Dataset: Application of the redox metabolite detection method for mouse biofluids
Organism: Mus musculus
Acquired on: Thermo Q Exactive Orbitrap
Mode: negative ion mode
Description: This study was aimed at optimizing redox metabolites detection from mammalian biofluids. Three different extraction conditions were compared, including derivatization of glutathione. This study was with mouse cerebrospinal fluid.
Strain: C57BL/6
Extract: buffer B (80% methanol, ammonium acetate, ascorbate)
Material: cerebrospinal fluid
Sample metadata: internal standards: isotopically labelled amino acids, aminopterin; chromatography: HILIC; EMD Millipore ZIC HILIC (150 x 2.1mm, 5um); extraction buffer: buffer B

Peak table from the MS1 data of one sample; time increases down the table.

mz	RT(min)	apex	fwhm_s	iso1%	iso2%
113.996	4.68	3.6e4	21	-	-
280.903	4.68	3.1e4	11	-	-
142.051	4.68	3.0e4	30	-	-
395.071	4.68	2.5e4	11	-	-
211.134	4.68	2.3e4	12	-	-
319.067	4.68	2.2e4	20	-	-
230.067	4.68	2.1e4	4	-	-
181.014	4.70	8.6e4	23	-	-
127.004	4.70	3.9e4	50	-	-
96.009	4.70	2.5e4	11	-	-
191.108	4.70	2.1e4	15	-	-
113.036	4.70	2.0e4	18	-	-
112.040	4.70	1.9e4	9	-	-
214.044	4.73	2.9e4	14	-	-
167.038	4.73	2.4e4	14	-	-
208.023	4.73	2.2e4	12	-	-
299.971	4.73	2.1e4	12	-	-
248.015	4.73	2.0e4	8	-	-
178.096	4.73	2.0e4	26	-	-
212.075	4.73	1.9e4	48	-	-
130.051	4.75	8.6e4	35	-	-
271.018	4.75	5.1e4	17	-	-
316.068	4.75	3.8e4	35	-	-
229.036	4.75	3.5e4	21	-	-
207.139	4.75	3.3e4	56	-	-
93.019	4.75	3.0e4	8	-	-
311.296	4.75	2.8e4	8	-	-
188.045	4.75	2.5e4	21	-	-
167.046	4.75	2.4e4	18	-	-
125.900	4.75	2.0e4	8	-	-
170.082	4.75	1.9e4	6	-	-
130.023	4.75	1.9e4	27	-	-
360.058	4.77	3.4e4	21	-	-
213.041	4.78	1.9e5	26	-	-
239.067	4.78	7.1e4	22	-	-
234.000	4.78	4.2e4	13	-	-
159.103	4.78	2.6e4	26	-	-
203.039	4.78	2.4e4	18	-	-
94.977	4.78	2.3e4	6	-	-
107.934	4.78	2.2e4	20	-	-
334.078	4.78	2.2e4	5	-	-
196.029	4.78	1.9e4	6	-	-
86.025	4.78	1.9e4	45	-	-
226.034	4.78	1.9e4	5	-	-
112.052	4.80	9.6e4	18	-	-
211.025	4.80	7.0e4	27	-	-
220.936	4.80	3.9e4	6	-	-
212.057	4.80	3.7e4	23	-	-
107.050	4.80	2.7e4	65	-	-
151.051	4.80	2.5e4	29	-	-
182.989	4.80	2.5e4	36	-	-
180.989	4.80	2.3e4	42	-	-
199.073	4.80	2.3e4	23	-	-
139.015	4.80	2.0e4	23	-	-
130.993	4.83	2.2e4	18	-	-
169.014	4.85	4.2e4	39	-	-
116.035	4.85	4.0e4	54	-	-
223.134	4.85	2.4e4	8	-	-
165.997	4.85	2.3e4	45	-	-
210.002	4.85	2.1e4	9	-	-
187.061	4.85	2.1e4	12	-	-
213.143	4.85	2.0e4	39	-	-
80.012	4.85	1.9e4	29	-	-
265.044	4.88	9.9e4	17	-	-
173.096	4.88	7.9e4	20	-	-
360.888	4.88	3.4e4	3	-	-
240.051	4.88	2.9e4	24	-	-
121.041	4.88	2.7e4	11	-	-
77.970	4.88	2.4e4	11	-	-
210.041	4.88	2.1e4	29	-	-
139.051	4.88	2.1e4	14	-	-
236.979	4.88	1.9e4	3	-	-
306.058	4.90	1.7e5	18	12	-
243.062	4.90	1.3e5	20	11	-
305.037	4.90	3.3e4	18	-	-
156.075	4.90	3.2e4	15	-	-
144.975	4.90	2.4e4	8	-	-
144.030	4.90	2.2e4	11	-	-
137.036	4.93	9.8e4	33	-	-
244.046	4.95	6.3e4	29	-	-
107.934	4.95	2.1e4	20	-	-
341.196	4.95	1.9e4	12	-	-
277.056	4.95	1.9e4	12	-	-
93.019	4.98	3.3e4	18	-	-
143.035	4.98	2.4e4	17	-	-
228.051	4.98	2.0e4	6	-	-
444.090	5.00	1.6e5	11	18	-
293.051	5.00	2.9e4	24	-	-
180.034	5.00	2.4e4	27	-	-
124.040	5.00	2.3e4	32	-	-
322.078	5.00	2.3e4	21	-	-
156.943	5.00	2.3e4	47	-	-
127.040	5.00	2.1e4	17	-	-
250.153	5.00	1.9e4	14	-	-
146.046	5.00	1.9e4	18	-	-
250.057	5.03	1.1e5	24	-	-
291.036	5.03	5.0e4	24	-	-
245.078	5.03	4.9e4	15	-	-
185.020	5.03	3.1e4	15	-	-
125.900	5.03	2.8e4	6	-	-
